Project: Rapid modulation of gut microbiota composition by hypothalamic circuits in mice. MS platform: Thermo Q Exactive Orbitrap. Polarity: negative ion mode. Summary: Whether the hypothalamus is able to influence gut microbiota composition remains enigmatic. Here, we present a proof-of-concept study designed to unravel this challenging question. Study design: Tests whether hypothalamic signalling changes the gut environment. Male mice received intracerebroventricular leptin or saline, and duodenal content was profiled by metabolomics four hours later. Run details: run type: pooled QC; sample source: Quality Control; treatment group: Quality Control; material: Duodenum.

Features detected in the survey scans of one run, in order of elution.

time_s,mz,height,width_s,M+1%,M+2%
41,128.9609,8.5e4,46,-,-
41,118.9320,4.3e4,43,-,-
41,142.9740,1.9e4,16,-,-
47,182.9829,3.8e5,29,-,-
54,279.2329,3.7e5,13,-,-
54,437.3637,1.5e5,17,-,-
54,347.1867,1.4e5,13,-,-
54,333.1708,6.1e4,20,-,-
57,267.1600,2.1e5,10,-,-
57,393.1926,1.9e5,10,-,-
57,375.2756,1.9e5,10,-,-
57,416.2654,1.6e5,17,-,-
57,391.1781,1.0e5,17,-,-
57,61.9865,9.9e4,13,-,-
57,363.1817,9.3e4,17,-,-
57,379.1770,6.9e4,20,-,-
60,129.0571,4.5e5,13,-,-
60,159.0674,3.4e5,20,-,-
60,158.9921,1.1e5,20,-,-
60,395.2079,9.4e4,13,-,-
60,91.0119,6.4e4,39,-,-
60,79.9566,6.2e4,23,-,-
60,91.0135,6.1e4,17,-,-
60,91.0179,3.3e4,43,-,-
60,99.0096,2.2e4,53,-,-
64,96.0100,4.1e5,13,-,-
64,313.0993,2.8e5,14,-,-
64,501.2858,2.6e5,13,-,-
64,166.0155,2.6e5,13,-,-
64,139.0049,1.9e5,13,-,-
67,340.1186,4.5e5,17,-,-
67,235.0262,1.6e5,13,-,-
67,153.0317,7.5e4,30,-,-
67,248.9220,3.6e4,20,-,-
70,331.1222,3.8e5,13,-,-
70,185.0828,2.0e5,20,-,-
70,138.0321,1.3e5,99,-,-
70,126.9063,1.1e5,20,-,-
70,137.0005,9.2e4,20,-,-
70,129.0319,8.0e4,13,-,-
70,140.0114,7.2e4,30,-,-
70,107.9951,5.5e4,76,-,-
70,470.2765,5.5e4,13,-,-
74,140.9874,3.6e5,13,-,-
74,121.0057,3.6e5,13,-,-
74,441.2414,2.8e5,20,-,-
74,281.0988,2.3e5,13,-,-
74,118.0172,1.9e5,13,-,-
74,392.2291,1.7e5,13,-,-
74,222.0120,1.5e5,13,-,-
74,109.0420,1.5e5,20,-,-
74,146.9671,1.3e5,17,-,-
74,143.0725,1.2e5,10,-,-
74,148.0450,9.7e4,23,-,-
74,112.0167,3.9e4,17,-,-
74,161.9146,3.9e4,17,-,-
74,133.9931,3.4e4,13,-,-
77,218.9656,4.7e5,23,-,-
77,126.9304,2.4e5,10,-,-
77,227.0931,1.9e5,24,-,-
77,91.9908,1.6e5,30,-,-
77,329.2334,1.4e5,13,-,-
77,383.3533,8.3e4,13,-,-
77,381.3374,7.9e4,13,-,-
77,123.9356,7.6e4,13,-,-
80,96.9610,5.1e5,13,-,-
80,143.0361,4.3e5,17,-,-
80,137.0256,4.2e5,13,-,-
80,134.0009,4.2e5,16,-,-
80,157.0517,3.1e5,20,-,-
80,201.1136,2.5e5,17,-,-
80,501.3215,1.9e5,27,-,-
80,127.0414,1.7e5,20,-,-
80,113.0258,1.1e5,13,-,-
80,215.0928,9.6e4,20,-,-
80,269.1392,7.1e4,13,-,-
80,194.0830,7.0e4,13,-,-
80,100.0049,5.0e4,17,-,-
80,146.0372,4.9e4,43,-,-
80,436.2550,4.8e4,24,-,-
80,105.0205,4.6e4,52,-,-
84,134.8959,4.6e5,26,-,-
84,287.0357,4.5e5,13,-,-
84,100.9346,3.2e5,20,-,-
84,94.0054,2.5e5,16,-,-
84,375.2756,2.2e5,23,-,-
84,71.0139,1.7e5,33,-,-
84,90.9814,1.2e5,36,-,-
84,135.0214,1.1e5,26,-,-
84,145.9247,1.1e5,13,-,-
84,395.2081,7.0e4,23,-,-
84,188.9826,3.8e4,26,-,-
87,145.0518,5.1e5,20,-,-
87,293.1788,3.1e5,20,-,-
87,195.8115,2.6e5,62,-,-
87,173.0829,2.2e5,20,-,-
87,161.0466,2.1e5,16,-,-
87,165.0315,2.0e5,20,-,-
87,191.0103,1.6e5,20,-,-
87,255.1600,1.5e5,20,-,-
87,118.0061,1.4e5,333,-,-
87,389.2548,1.2e5,16,-,-
87,110.0009,1.0e5,56,-,-
90,372.1853,5.4e5,23,-,-
90,313.0991,5.3e5,20,-,-
90,204.0671,4.9e5,10,-,-
90,183.0053,4.9e5,13,-,-
90,176.0395,4.9e5,16,-,-
90,175.0257,4.8e5,13,-,-
90,159.0674,4.7e5,13,-,-
90,118.9053,4.4e5,13,-,-
90,443.2567,4.3e5,10,-,-
90,171.0674,4.2e5,23,-,-
90,96.9610,3.8e5,10,-,-
90,116.9084,3.5e5,13,-,-
90,144.0677,3.4e5,10,-,-
90,162.9834,2.6e5,33,-,-
90,311.1684,2.6e5,10,-,-
90,173.0464,2.5e5,20,-,-
90,162.8950,2.4e5,23,-,-
90,160.8980,2.2e5,26,-,-
90,142.0520,2.0e5,26,-,-
90,87.0094,1.9e5,66,-,-
90,79.9569,1.4e5,33,-,-
90,163.0412,1.1e5,13,-,-
90,151.0411,9.1e4,23,-,-
90,215.0563,8.5e4,23,-,-
90,191.9948,7.8e4,241,-,-
90,171.0306,7.0e4,23,-,-
90,79.9553,6.9e4,20,-,-
93,121.0308,3.0e5,20,-,-
93,80.9644,2.3e5,23,-,-
97,736.5200,5.0e5,10,-,-
97,415.2338,4.7e5,13,-,-
97,204.9819,1.9e5,16,-,-
97,353.0336,1.1e5,10,-,-
97,511.3277,7.2e4,16,-,-
97,185.0463,4.8e4,16,-,-
97,122.0261,4.3e4,252,-,-
97,110.0261,3.9e4,26,-,-
100,385.1869,3.9e5,13,-,-
100,401.2183,3.2e5,13,-,-
100,261.0071,2.9e5,16,-,-
100,469.2807,2.0e5,23,-,-
100,311.0230,9.1e4,20,-,-
100,471.2420,5.7e4,13,-,-
100,885.5510,4.8e4,79,-,-
103,207.0516,3.7e5,13,-,-
103,197.8086,2.9e5,59,-,-
103,243.9680,2.9e5,29,-,-
103,90.9812,1.3e5,33,-,-
103,388.1799,1.3e5,13,-,-
103,174.0781,1.2e5,16,-,-
103,273.0369,1.2e5,16,-,-
103,427.1988,1.1e5,16,-,-
103,187.0259,8.1e4,20,-,-
103,411.2027,5.8e4,23,-,-
107,71.0139,5.2e5,13,-,-
107,343.1763,4.1e5,13,-,-
107,380.1594,3.1e5,13,-,-
107,84.0096,2.0e5,16,-,-
107,379.2123,1.5e5,33,-,-
107,239.0265,1.1e5,16,-,-
107,266.0449,1.1e5,10,-,-
107,465.3218,9.2e4,16,-,-
107,492.2780,8.3e4,16,-,-
107,293.0540,6.7e4,20,-,-
110,159.0309,3.6e5,16,-,-
110,374.1392,2.8e5,16,-,-
110,152.9874,1.7e5,13,-,-
110,157.0134,1.4e5,39,-,-
110,527.2683,7.5e4,13,-,-
113,462.2856,5.0e5,10,-,-
113,413.1821,3.7e5,10,-,-
113,366.1020,2.7e5,13,-,-
113,193.0183,2.2e5,10,-,-
113,346.1696,2.1e5,16,-,-
113,480.2796,1.6e5,13,29,-
113,389.0913,1.6e5,10,-,-
113,413.2181,1.3e5,26,-,-
113,309.1014,1.1e5,13,-,-
113,257.8191,1.1e5,23,-,-
113,499.2731,8.4e4,16,-,-
113,418.2274,7.7e4,13,-,-
113,158.8478,7.0e4,36,-,-
113,213.0414,4.6e4,16,-,-
113,471.2609,3.0e4,13,-,-
116,267.0274,5.7e5,10,-,-
116,175.0257,3.6e5,20,-,-
116,223.0164,3.3e5,10,-,-
116,367.0861,3.0e5,13,-,-
116,152.9971,2.1e5,30,-,-
116,360.1485,1.5e5,13,-,-
116,228.0880,1.5e5,13,-,-
116,497.2380,1.1e5,16,-,-
116,88.9882,8.7e4,13,-,-
116,187.9424,6.7e4,59,-,-
116,163.0160,5.1e4,56,-,-
120,385.1868,3.3e5,13,-,-
120,401.2181,1.8e5,23,-,-
120,165.0428,1.4e5,16,-,-
120,158.0833,8.8e4,30,-,-
120,117.0570,8.1e4,59,-,-
120,73.9707,5.3e4,52,-,-
120,201.8026,3.7e4,30,-,-
120,125.0369,2.4e4,33,-,-
123,124.9893,4.4e5,10,-,-
123,155.8753,2.3e5,33,-,-
123,60.2541,2.2e5,10,-,-
123,478.3168,2.2e5,23,-,-
123,287.0020,2.0e5,10,-,-
123,83.0143,1.8e5,10,-,-
123,127.0049,1.7e5,16,-,-
123,368.9367,1.3e5,13,-,-
123,525.2517,1.1e5,10,-,-
123,91.0127,5.1e4,69,-,-
123,90.9932,4.9e4,53,-,-
123,112.0171,4.1e4,26,-,-
126,290.0515,3.9e5,10,-,-
126,241.0228,2.7e5,13,-,-
126,222.0776,2.2e5,13,-,-
126,300.9519,2.0e5,13,-,-
126,61.9863,1.4e5,20,-,-
126,366.9397,1.4e5,13,-,-
126,336.9724,1.3e5,13,-,-
126,383.1711,9.7e4,17,-,-
126,515.3046,6.2e4,39,-,-
130,133.0519,4.1e5,20,-,-
130,305.0698,3.8e5,13,-,-
130,865.5050,2.9e5,13,53,-
130,90.9813,1.4e5,39,-,-
130,531.2991,5.8e4,20,-,-
130,259.0044,4.9e4,26,-,-
133,224.0568,4.0e5,10,13,-
133,272.1248,3.3e5,10,-,-
133,349.0025,3.1e5,13,-,-
133,464.3014,3.0e5,17,-,-
133,631.3499,2.6e5,13,30,-
133,89.0227,1.2e5,36,-,-
133,203.9979,1.2e5,13,-,-
133,431.1925,4.7e4,26,-,-
136,491.2280,3.7e5,13,30,-
136,188.0030,3.6e5,13,-,-
136,181.0515,3.0e5,13,-,-
136,376.1437,2.1e5,16,-,-
136,366.1438,1.5e5,13,-,-
136,645.3284,9.4e4,16,-,-
136,356.1538,9.2e4,16,-,-
136,182.9738,5.9e4,59,-,-
136,529.2835,5.8e4,36,-,-
136,107.0374,4.8e4,26,-,-
139,91.0015,5.5e5,30,-,-
139,319.1398,4.7e5,13,-,-
139,202.0727,2.9e5,13,-,-
139,388.1799,2.3e5,16,-,-
139,173.0464,1.9e5,13,-,-
139,215.1041,1.2e5,13,-,-
139,390.1958,8.3e4,16,-,-
139,382.1367,7.0e4,16,-,-
139,427.2341,4.8e4,36,-,-
143,817.5039,5.0e5,16,54,-
143,242.9469,4.3e5,16,-,-
143,351.0181,4.2e5,13,-,-
143,244.9438,3.7e5,13,-,-
143,254.0153,3.6e5,46,-,-
143,146.0470,3.6e5,13,-,-
143,295.0492,3.1e5,10,-,-
143,223.0576,2.7e5,13,-,-
143,276.0724,2.4e5,10,-,-
143,136.8644,2.3e5,56,-,-
143,214.9296,2.3e5,10,-,-
143,503.2124,1.9e5,10,-,-
143,152.9785,1.9e5,10,-,-
143,347.1351,1.8e5,16,-,-
143,381.2284,1.6e5,23,-,-
143,119.0184,1.1e5,10,-,-
143,245.1142,1.0e5,20,-,-
143,177.0415,9.8e4,13,-,-
143,200.0210,9.7e4,10,-,-
143,793.5038,9.4e4,13,-,-
143,191.0204,8.8e4,26,-,-
143,246.9410,7.0e4,13,-,-
143,91.0147,6.1e4,36,-,-
143,79.9566,5.8e4,13,-,-
143,203.0568,5.3e4,39,-,-
143,138.8614,5.2e4,36,-,-
143,102.0206,5.0e4,30,-,-
143,169.0153,5.0e4,29,-,-
143,165.0204,3.3e4,33,-,-
146,134.8663,5.5e5,52,-,-
146,423.1790,3.5e5,13,-,-
146,450.1976,2.8e5,13,37,-
146,367.0131,2.4e5,16,-,-
146,334.1327,2.2e5,13,-,-
146,495.2233,2.1e5,13,-,-
146,538.3195,1.8e5,16,-,-
146,417.2142,1.7e5,13,-,-
146,135.0311,1.7e5,39,-,-
146,540.3356,1.4e5,13,-,-
146,142.0521,1.3e5,23,-,-
146,116.9299,1.2e5,26,-,-
146,463.1541,1.1e5,13,-,-
146,357.1778,8.6e4,20,-,-
146,373.1508,7.5e4,10,-,-
146,376.1802,6.0e4,23,-,-
146,545.2778,4.5e4,23,-,-
146,171.0676,3.7e4,46,-,-
149,271.0044,5.0e5,20,-,-
149,203.0205,4.6e5,13,-,-
149,445.2080,1.2e5,13,-,-
149,607.3481,4.3e4,26,-,-
149,368.1177,4.0e4,16,-,-
149,171.9481,4.0e4,59,-,-
153,379.1389,4.1e5,13,-,-
153,554.3162,1.7e5,20,42,-
153,293.0508,5.5e4,16,-,-
156,245.9842,4.7e5,29,-,-
156,130.9312,4.5e5,16,-,-
156,169.0516,4.3e5,59,8,-
156,159.0309,4.2e5,13,-,-
156,105.0205,3.9e5,20,-,-
156,145.0518,3.2e5,13,-,-
156,217.0179,3.1e5,13,-,-
156,223.0650,3.0e5,13,-,-
156,769.5051,3.0e5,16,57,-
156,84.0096,2.9e5,26,-,-
156,140.9973,2.5e5,16,-,-
156,771.5198,2.2e5,13,37,-
156,401.2042,2.2e5,16,-,-
156,190.0189,2.0e5,13,-,-
156,246.9921,2.0e5,16,-,-
156,224.0414,1.9e5,10,-,-
156,427.1975,1.8e5,16,23,-
156,431.2289,1.7e5,33,30,-
156,221.0305,1.6e5,42,-,-
156,82.9465,1.5e5,29,-,-
156,237.0441,1.5e5,26,-,-
156,90.9813,1.4e5,29,-,-
156,183.0051,1.3e5,19,-,-
156,139.0049,1.1e5,43,-,-
156,156.0063,1.1e5,52,-,-
156,437.1807,1.1e5,10,-,-
156,275.0706,9.3e4,33,-,-
156,137.0256,6.5e4,46,-,-
156,121.0308,6.1e4,39,-,-
156,471.2421,5.5e4,13,-,-
156,403.1984,5.1e4,19,-,-
156,172.9424,5.0e4,16,-,-
156,661.3600,4.9e4,29,-,-
156,128.0115,4.3e4,52,-,-
156,94.9726,4.2e4,29,-,-
156,178.0269,3.9e4,170,-,-
156,115.0161,3.8e4,65,-,-
156,137.9765,3.2e4,36,-,-
159,221.0129,4.8e5,13,-,-
159,250.0680,4.4e5,10,-,-
159,182.9827,4.3e5,26,-,-
159,193.0512,3.4e5,13,-,-
159,144.9930,3.3e5,104,-,-
159,136.0528,3.1e5,16,-,-
159,109.0420,2.8e5,13,-,-
159,228.9850,2.3e5,81,-,-
159,206.9973,1.9e5,13,-,-
159,202.0728,1.8e5,13,-,-
159,352.1219,1.6e5,13,-,-
159,231.0626,1.5e5,10,-,-
159,69.0094,1.3e5,23,-,-
159,171.0713,1.3e5,10,-,-
159,510.2890,1.3e5,16,-,-
159,217.0356,1.3e5,13,-,-
159,647.3447,1.1e5,13,58,-
159,390.1590,1.1e5,13,-,-
159,301.1404,1.0e5,13,-,-
159,265.1476,9.9e4,16,-,-
159,134.0372,9.9e4,23,-,-
159,499.2721,9.9e4,23,-,-
159,163.0416,8.9e4,19,-,-
159,140.0365,8.9e4,170,-,-
159,114.0209,8.3e4,49,-,-
159,182.9245,6.9e4,62,-,-
159,237.0256,6.6e4,49,-,-
159,68.0142,6.3e4,19,-,-
159,174.0135,6.2e4,13,-,-
159,175.0032,6.1e4,49,-,-
159,165.9069,5.6e4,46,-,-
159,107.9950,5.2e4,26,-,-
159,115.0413,4.7e4,78,-,-
159,155.0475,4.2e4,42,-,-
159,124.0714,4.1e4,13,-,-
159,259.0223,3.8e4,26,-,-
159,169.8352,3.7e4,29,-,-
159,120.0215,3.5e4,39,-,-
159,112.9554,2.8e4,29,-,-
162,179.0029,4.0e5,13,-,-
162,513.2519,1.0e5,13,-,-
162,509.2753,9.3e4,26,-,-
162,167.8377,4.4e4,33,-,-
162,123.0213,4.0e4,42,-,-
166,293.0778,2.9e5,13,-,-
166,261.0071,2.3e5,13,-,-
